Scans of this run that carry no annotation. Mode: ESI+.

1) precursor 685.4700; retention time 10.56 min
- > 50 %: 86.1012 199.1885
- 15–50 %: 185.1733 187.1115 200.1910 201.1322 227.1834
- 4–15 %: 87.1030 121.0197 137.0079 154.1660 168.1360 183.1236 202.1181 202.1320 213.1705 215.1079 228.1825 229.1236 245.1945 246.1976 253.2104 267.0194 267.2529 282.1879 286.9926 295.2531 297.1452 328.1967 329.1998 341.0327 342.2238 360.2017 413.2936 441.2995 497.1564

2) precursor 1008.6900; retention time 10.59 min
- > 50 %: 86.1009 199.1873 201.1302 227.1834 328.1987 338.2424 356.2542 441.2853 469.3406
- 15–50 %: 183.1206 185.1720 213.1694 229.1257 231.1789 283.2104 326.2525 342.2153 357.2577 395.2776 451.3291 455.3165 568.4098 582.4305 671.4537
- 4–15 %: 84.0491 226.2245 243.1418 282.1890 296.2070 324.2273 339.2479 396.2719 427.2720 442.2858 470.3433 564.4190

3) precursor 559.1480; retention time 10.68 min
- > 50 %: 559.1481
- 4–15 %: 269.0197
- ≤ 4 %: 73.0505 86.1015 105.0929 117.0742 121.1053 144.0860 145.1110 156.1099 160.0493 166.1243 169.1636 191.0344 191.1508 201.1356 209.0316 210.0110 210.0452 213.1646 225.0729 227.0393 233.1985 236.1565 271.0088 283.0566 285.0255 285.0540 306.0046 390.0926 406.1203 459.9632 466.2762 480.3485 541.3779 551.7032

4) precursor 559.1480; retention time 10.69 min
- > 50 %: 559.1506
- ≤ 4 %: 75.0513 86.0936 88.0804 102.0799 105.0772 107.0985 108.0870 131.0028 140.1577 147.0832 152.0680 158.0779 159.0883 170.1119 178.0816 201.1302 207.0426 211.0159 211.0401 213.1703 227.0481 229.1195 267.0140 267.0295 269.0104 270.0181 271.0142 287.1580 344.0605 350.0795 359.0921 415.1948 423.1854 439.3520 446.1238

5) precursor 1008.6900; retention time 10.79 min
- > 50 %: 86.1005 199.1873 201.1305 227.1830 328.1965 338.2445 356.2523 441.2831 469.3415
- 15–50 %: 185.1733 209.1975 213.1669 229.1253 231.1767 269.1941 283.2115 328.2554 329.2011 339.2443 342.2135 346.2081 357.2592 381.2572 395.2744 396.2674 427.2688 437.3136 451.3288 455.3175 568.4142 671.4518
- 4–15 %: 226.2273 296.2061 470.3443 554.3718 582.4275

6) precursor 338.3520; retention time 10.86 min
- > 50 %: 69.0736 81.0743 83.0904 93.0744 95.0901 97.1058
- 15–50 %: 79.0583 83.0563 86.0618 91.0597 97.0681 100.0804 107.0900 109.1058 111.0843 114.0946 121.1058 135.1205 149.1415
- 4–15 %: 67.0594 71.0569 72.0849 77.0425 85.1050 86.1033 94.0784 96.0866 99.0834 100.1128 105.0738 114.1328 122.1090 123.1246 125.1020 128.1104 139.1156

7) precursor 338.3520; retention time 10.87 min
- > 50 %: 81.0747 83.0904 93.0740 95.0897 97.1059 107.0890
- 15–50 %: 67.0583 69.0722 77.0426 79.0581 86.0642 91.0589 97.0683 100.0807 105.0732 109.1066 111.0843 111.1217 114.0954 121.1056 125.1011 135.1213 149.1385
- 4–15 %: 55.0568 65.0428 71.0872 72.0849 83.0550 86.1011 108.0948 114.1314 123.1216 128.1146 139.1165 163.1509 296.3409

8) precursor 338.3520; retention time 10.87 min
- > 50 %: 79.0585 81.0741 83.0903 93.0737 95.0901 97.1060 107.0898
- 15–50 %: 67.0581 69.0736 77.0428 83.0539 91.0578 97.0686 100.0783 109.1064 111.0852 121.1073 125.1018 135.1218 149.1394
- 4–15 %: 55.0580 72.0839 82.0781 85.1040 86.0649 86.0993 94.0780 96.0881 98.1043 100.1145 105.0766 111.1223 112.0879 114.0949 139.1162 297.3277

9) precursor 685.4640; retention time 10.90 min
- > 50 %: 86.1001 199.1871 201.1314 227.1831
- 15–50 %: 229.1255 328.1936
- 4–15 %: 141.1094 154.1653 183.1168 185.1714 200.1881 202.1346 213.1703 215.1112 216.1124 228.1845 245.1942 253.2372 267.2556 267.2720 282.1880 295.2515 296.2090 297.1999 329.1994 342.2117 441.2854
- ≤ 4 %: 87.1071 137.0094 155.1263 169.1023 187.1136 201.1568 281.2169 396.2669 572.3682

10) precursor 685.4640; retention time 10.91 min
- > 50 %: 86.1004 199.1873 201.1307
- 15–50 %: 185.1726 227.1838 229.1261 328.1943
- 4–15 %: 141.1055 154.1667 183.1206 187.1124 200.1920 202.1415 215.1083 228.1853 255.1817 267.2520 295.2499 342.2141 395.2813 441.2871 526.3640
- ≤ 4 %: 87.1006 205.0045 213.1617 213.1725 230.1337 245.1904 253.2368 296.2086 325.1783 326.2545 329.1901 396.2570 442.2922 455.2918

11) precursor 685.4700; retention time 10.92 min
- > 50 %: 86.1010 199.1872
- 15–50 %: 201.1296 227.1850 328.1953
- 4–15 %: 72.0852 132.1059 154.1668 183.1222 185.1706 187.1165 200.1905 202.1370 215.1119 228.1880 229.1284 245.1899 253.2332 267.2441 283.1723 329.1985 343.2227 437.2914 441.2818
- ≤ 4 %: 87.1050 155.1228 186.1734 213.1669 246.1953 254.2392 295.2434 296.2112 325.1843 342.2119 395.2799 413.2773

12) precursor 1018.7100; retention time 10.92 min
- > 50 %: 86.1002 334.2478 352.2571 395.2787 447.3330
- 15–50 %: 84.0489 102.0580 140.1442 154.1660 183.1216 185.1779 197.1368 199.1839 201.1247 213.1675 227.1807 255.1761 282.1932 296.2092 324.2615 328.1975 351.2778 370.2734 378.2449 380.2288 396.2781 419.3329 437.3522 448.3371 465.3480 532.4288 560.4220 578.4256 667.4461
- 4–15 %: 554.3480 775.5306

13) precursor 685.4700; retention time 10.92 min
- > 50 %: 86.1004 199.1875
- 15–50 %: 201.1302 227.1835
- 4–15 %: 87.1023 154.1628 183.1212 185.1711 187.1113 200.1916 213.1666 215.1120 228.1891 229.1277 245.1891 267.2530 295.2475 296.2090 328.1942 342.2083 395.2838 441.2800
- ≤ 4 %: 72.0847 132.1094 141.1113 199.2383 202.1302 202.1475 230.1270 253.2368 324.2000 343.2177 396.2599 413.2990 423.2760 455.3052

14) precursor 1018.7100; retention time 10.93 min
- > 50 %: 86.1019 185.1713 227.1854 352.2589 395.2734 447.3374
- 15–50 %: 84.0498 183.1204 199.1870 213.1641 223.2095 255.1797 296.2068 306.2398 324.2039 328.2034 334.2490 342.2114 370.2624 380.2270 409.2922 419.3364 437.2963 437.3470 441.2838 465.3471 560.4268 578.4282 667.4586 719.5194
- 4–15 %: 342.2640 362.2213 364.2752 466.3456 469.2777 508.3593

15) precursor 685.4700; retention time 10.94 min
- > 50 %: 86.1009 199.1877 201.1313 227.1836
- 15–50 %: 229.1243 328.1968
- 4–15 %: 72.0802 87.1038 132.1067 140.1485 141.1070 154.1641 155.1246 183.1199 185.1767 186.1763 187.1147 200.1947 213.1656 215.1097 228.1869 245.1924 267.2496 282.1859 295.2488 296.2066 297.1892 326.2376 329.1960 441.2733 509.3273
- ≤ 4 %: 185.1643 203.1405 253.2362 342.2172 395.2702

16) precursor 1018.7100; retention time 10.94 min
- > 50 %: 86.1014 296.2090 352.2572 395.2762 447.3347 560.4180
- 15–50 %: 130.0523 154.1653 185.1752 197.1319 201.1273 223.2168 227.1854 255.1786 269.1959 282.1878 306.2498 324.2009 324.2635 325.1790 328.1868 334.2445 335.2565 342.2137 351.2745 353.2615 370.2675 380.2314 409.2949 419.3391 420.3431 465.3482 508.3680 554.3632 578.4334 667.4560

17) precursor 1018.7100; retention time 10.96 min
- > 50 %: 86.1012 296.2086 334.2455 352.2589 395.2775 419.3397 447.3373 465.3505 560.4216 667.4543
- 15–50 %: 84.0476 183.1206 185.1713 197.1423 199.1910 201.1324 213.1727 227.1842 255.1774 282.1891 283.2099 306.2476 325.1793 328.2040 342.2115 362.2176 409.2926 437.3466 441.2846 448.3308 466.3456 532.4290 554.3757 561.4286 578.4327 648.4514

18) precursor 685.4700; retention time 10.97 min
- > 50 %: 199.1877 227.1844
- 15–50 %: 86.1007 185.1697 201.1307 229.1269 328.1944
- 4–15 %: 87.1000 154.1630 183.1198 187.1135 200.1923 202.1328 213.1698 215.1088 228.1871 245.1972 267.2520 296.2077 301.2014 343.2086 360.2341 441.2896
- ≤ 4 %: 72.0865 132.1061 169.1046 212.0896 237.1633 256.2020 283.1824 295.2428 297.2033 342.2157 350.2571 396.2654 413.2983

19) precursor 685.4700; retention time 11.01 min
- > 50 %: 86.1006 199.1882 201.1305 227.1821
- 15–50 %: 183.1165 185.1727 229.1270 245.1954 328.1937
- 4–15 %: 72.0871 87.1069 132.1059 154.1619 155.1228 200.1906 202.1333 213.1647 215.1108 267.2500 282.1926 296.2078 395.2702 396.2741 509.3339
- ≤ 4 %: 156.1062 166.0931 209.1667 214.1608 228.1851 253.2321 281.2343 295.2642 297.1917 324.1994 329.2158 343.2138

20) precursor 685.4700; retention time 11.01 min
- > 50 %: 86.1009 199.1881 201.1310 227.1835
- 4–15 %: 87.1041 154.1644 183.1210 185.1713 187.1154 200.1928 202.1371 213.1658 215.1127 228.1851 229.1260 253.2353 267.2546 295.2521 296.2076 328.2015 329.1960 342.2087 441.2869
- ≤ 4 %: 98.0285 138.0911 141.1058 155.1553 186.1752 230.1309 245.1909 282.1985 300.1982 343.2165 395.2734 396.2526 414.2959

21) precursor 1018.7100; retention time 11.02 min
- > 50 %: 86.0997 199.1875 334.2460 342.2123 352.2601 395.2793 419.3394 447.3384 465.3421
- 15–50 %: 84.0483 183.1216 185.1723 197.1370 213.1687 227.1833 253.2377 279.1788 296.2085 297.2061 306.2527 324.1992 328.1979 353.2642 370.2681 409.2921 420.3436 438.3576 441.2820 448.3087 532.4283 554.3695 560.4118 561.4201 667.4485
- 4–15 %: 255.1794 335.2564

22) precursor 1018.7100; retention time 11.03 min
- > 50 %: 86.1007 334.2482 352.2582 419.3365 447.3319 465.3491 667.4524
- 15–50 %: 84.0483 87.1033 183.1175 185.1704 197.1365 199.1872 200.1848 227.1842 240.2366 282.1935 283.2094 296.2019 311.2089 324.2013 328.1938 335.2499 342.2108 353.2609 370.2670 380.2303 395.2738 409.2897 437.3584 441.2810 448.3369 508.3586 560.4249 578.4346 663.5168

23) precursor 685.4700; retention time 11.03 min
- > 50 %: 86.1007 199.1875 201.1310
- 15–50 %: 227.1837 229.1272 328.1979
- 4–15 %: 72.0837 87.1042 154.1650 169.1061 183.1221 185.1745 200.1904 202.1348 213.1698 215.1082 228.1833 245.1990 267.2485 296.2068 297.2017 342.2133 395.2783
- ≤ 4 %: 132.1068 138.0979 141.1097 155.1243 156.1084 268.2528 295.2488 329.2028 396.2666 413.2936 441.2843 526.3710

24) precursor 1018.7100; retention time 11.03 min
- > 50 %: 86.1010 296.2058 334.2459 352.2582 395.2727 419.3383 447.3345 465.3455
- 15–50 %: 102.0585 183.1198 185.1721 199.1864 201.1301 213.1679 227.1823 240.2399 253.2330 282.1879 283.2120 306.2540 324.2707 325.1949 335.2565 353.2656 370.2722 396.2671 437.3450 441.2931 448.3427 483.3630 555.3643 560.4214 578.4313 667.4383 668.4509
- 4–15 %: 130.0552

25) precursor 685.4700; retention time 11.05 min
- > 50 %: 86.1000 199.1879 201.1299 227.1837
- 15–50 %: 229.1234 328.2018
- 4–15 %: 169.1032 183.1206 185.1705 187.1057 200.1912 202.1361 215.1123 228.1877 245.1913 267.2494 342.2134 413.2944
- ≤ 4 %: 132.1105 140.1498 154.1617 155.1233 201.1947 213.1709 214.1702 215.1547 253.2325 279.7655 282.1866 283.1765 296.2034 326.2553 329.1867 330.2141 340.2689 395.2708

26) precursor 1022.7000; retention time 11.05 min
- > 50 %: 86.1006 199.1880 227.1847 338.2411 342.2134 356.2526 441.2840 469.3406
- 15–50 %: 185.1709 201.1291 229.1249 245.1975 296.2070 328.1962 329.1978 357.2606 395.2777 451.3274 582.4266 685.4673
- 4–15 %: 84.0481 213.1647 215.1100 283.2081 310.2496 311.2052 328.2537 339.2393 413.2916 423.3393 441.3400 442.2903 470.3408 554.3580 564.4175 583.4297

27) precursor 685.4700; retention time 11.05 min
- > 50 %: 86.1007 199.1870 201.1306
- 15–50 %: 154.1631 183.1193 227.1834 229.1259 328.1981 342.2110
- 4–15 %: 140.1456 156.1064 185.1711 187.1185 200.1898 215.1107 253.2319 267.2502 295.2363 296.2105 329.2020 395.2737 441.2857
- ≤ 4 %: 132.1052 138.0929 141.1078 155.1207 202.1382 213.1662 228.1907 230.1267 245.1929 281.2333 282.1783 283.1780 325.1840 326.2517

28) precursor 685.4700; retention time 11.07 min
- > 50 %: 86.1008 199.1872 227.1852
- 15–50 %: 201.1297 215.1118 229.1273 328.1983
- 4–15 %: 87.1040 154.1652 155.1105 183.1228 185.1688 187.1154 200.1913 202.1326 213.1656 228.1842 245.1950 267.2538 295.2475 326.2542 342.2138 441.2778
- ≤ 4 %: 72.0838 141.1067 169.1070 197.1370 212.0993 296.2027 297.1898 329.2014 343.2141 395.2827 396.2623 509.3550

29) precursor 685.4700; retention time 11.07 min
- > 50 %: 86.1005 199.1875 201.1314 227.1846
- 15–50 %: 229.1288
- 4–15 %: 87.1049 154.1666 183.1197 185.1716 200.1906 202.1351 213.1675 215.1062 228.1868 245.1965 253.2359 267.2475 295.2466 296.2077 328.1984 342.2098 395.2703 396.2676 441.2874
- ≤ 4 %: 132.1126 141.1069 155.1234 184.1250 212.1045 230.1288 264.2955 281.2274 296.2414 300.1953 325.1956

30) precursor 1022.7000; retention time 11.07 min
- > 50 %: 86.1014 199.1877 201.1312 227.1835 328.1977 338.2422 356.2543 441.2859 469.3394
- 15–50 %: 229.1262 245.1930 283.2099 296.2053 311.2101 328.2542 339.2411 342.2137 395.2790 396.2717 451.3318 582.4263 685.4681
- 4–15 %: 84.0489 183.1198 185.1714 213.1672 226.2220 267.2538 281.2368 297.2041 357.2622 413.2876 442.2771 470.3399 526.3746 564.4230

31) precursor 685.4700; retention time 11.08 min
- > 50 %: 86.1008 199.1881 201.1306
- 15–50 %: 185.1743 227.1826 229.1245 328.1946
- 4–15 %: 154.1645 155.1238 183.1208 200.1906 202.1337 213.1713 215.1101 228.1872 245.1964 267.2511 281.2226 295.2472 297.2083 342.2152 441.2907 572.3785
- ≤ 4 %: 72.0847 169.1021 184.1042 187.1094 215.0930 268.2560 283.1765 296.2057 314.2128 325.1892 326.2536 343.1995 395.2739

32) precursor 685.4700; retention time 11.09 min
- > 50 %: 86.1006 199.1882 227.1841
- 15–50 %: 185.1688 201.1299 229.1256 328.1983
- 4–15 %: 72.0857 132.0988 154.1653 183.1158 187.1137 200.1889 202.1324 213.1671 215.1123 228.1848 245.1937 267.2520 295.2470 296.2129 329.2018 342.2146 395.2787 396.2686 441.2773
- ≤ 4 %: 87.1043 155.1244 184.1220 223.1505 253.2363 282.1890 310.1832 394.3208 413.2837 455.2976

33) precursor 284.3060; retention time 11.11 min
- > 50 %: 88.0804 102.0946 284.3076
- 15–50 %: 74.0645 83.0877
- 4–15 %: 58.0695 60.0459 67.0613 69.0761 71.0903 72.0861 79.0618 86.0664 91.0585 93.0735 95.0844 95.0903 95.0953 96.0883 109.1005 116.1087 117.1198 124.1146 128.0656 130.1354 132.0885 144.1450 147.0855 154.0658 200.2156 243.2560 270.2935
- ≤ 4 %: 71.0540 135.1219 178.9722 242.2559

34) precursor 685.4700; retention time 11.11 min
- > 50 %: 86.1003 199.1883
- 15–50 %: 201.1300 227.1827 328.1993
- 4–15 %: 72.0842 154.1648 155.1220 183.1182 185.1725 200.1905 202.1309 215.1087 228.1855 229.1297 245.1898 267.2526 296.2079 342.2139 395.2766 396.2596 441.2834
- ≤ 4 %: 87.1039 187.1124 212.1030 213.1660 230.1313 253.2368 268.2624 281.2372 282.1918 295.2489 297.1901 329.2052 330.1865 360.2167

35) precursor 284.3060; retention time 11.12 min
- > 50 %: 74.0633 88.0799 102.0950
- 15–50 %: 70.0696 71.0906 85.0712 186.1922
- 4–15 %: 65.0377 69.0805 71.0550 72.0864 77.0405 79.0587 81.0761 83.0870 89.0848 90.0261 90.0828 93.0479 93.0764 95.0860 97.1116 103.0913 106.0889 109.1054 111.0836 116.1142 128.0675 131.1369 145.1087 165.0889 167.0858 181.0939 198.2367 227.1059 257.1428

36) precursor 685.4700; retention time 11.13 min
- > 50 %: 86.1009 199.1877 201.1302 227.1840
- 15–50 %: 185.1744 215.1091 229.1268 328.1975
- 4–15 %: 154.1707 155.1228 183.1186 200.1914 213.1681 228.1863 267.2537 296.2068 342.2142 370.2200 413.2882 441.2914
- ≤ 4 %: 72.0822 155.1702 187.1151 198.1302 202.1372 230.1312 245.1917 253.2344 268.2558 279.1833 281.2277 282.1871 296.2515 459.2962 498.0935 510.3488

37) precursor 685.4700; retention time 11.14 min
- > 50 %: 86.1009 199.1869 201.1304 227.1845
- 15–50 %: 185.1727 229.1235 328.1947
- 4–15 %: 140.1499 143.1213 154.1626 183.1196 186.1686 200.1908 202.1322 213.1678 215.1105 228.1851 245.1968 267.2520 285.1500 395.2701 413.2917 441.2771
- ≤ 4 %: 126.0955 132.1063 137.0121 156.1067 211.1178 232.0957 246.1941 295.2505 297.1969 310.1961 360.2253 463.3444 573.3670

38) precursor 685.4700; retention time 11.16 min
- > 50 %: 86.1002 199.1870 201.1296
- 15–50 %: 183.1198 227.1832 328.1969
- 4–15 %: 72.0851 154.1657 185.1673 200.1912 202.1368 213.1691 215.1097 228.1822 229.1250 255.1760 267.2523 295.2542 296.2050 342.2086 395.2769 401.2183
- ≤ 4 %: 87.1047 95.0946 132.1083 156.1065 169.0994 200.1739 212.0981 237.1713 253.2393 297.2014 298.1896 326.1977 396.2699 510.3571

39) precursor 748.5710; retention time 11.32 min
- > 50 %: 537.5029
- 15–50 %: 95.0901 109.1059 114.0963 538.5060
- 4–15 %: 71.0896 81.0733 83.0900 85.1047 97.1053 111.1205 123.1220 137.1402 239.2462 539.5062
- ≤ 4 %: 67.0601 115.0971 125.1359 151.1522 299.2715 313.2820

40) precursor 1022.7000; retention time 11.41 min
- > 50 %: 86.1007 199.1868 201.1297 227.1837 328.1964 352.2578 370.2681 441.2835
- 15–50 %: 183.1200 185.1724 213.1677 229.1252 283.2084 296.2067 311.2075 338.2420 342.2123 356.2533 395.2753 451.3275 465.3473 469.3413 483.3576 554.3654 582.4297 671.4549
- 4–15 %: 130.0553 245.1923 269.1937 297.1876 329.1955 353.2608 371.2740 413.2900 423.2728 685.4641
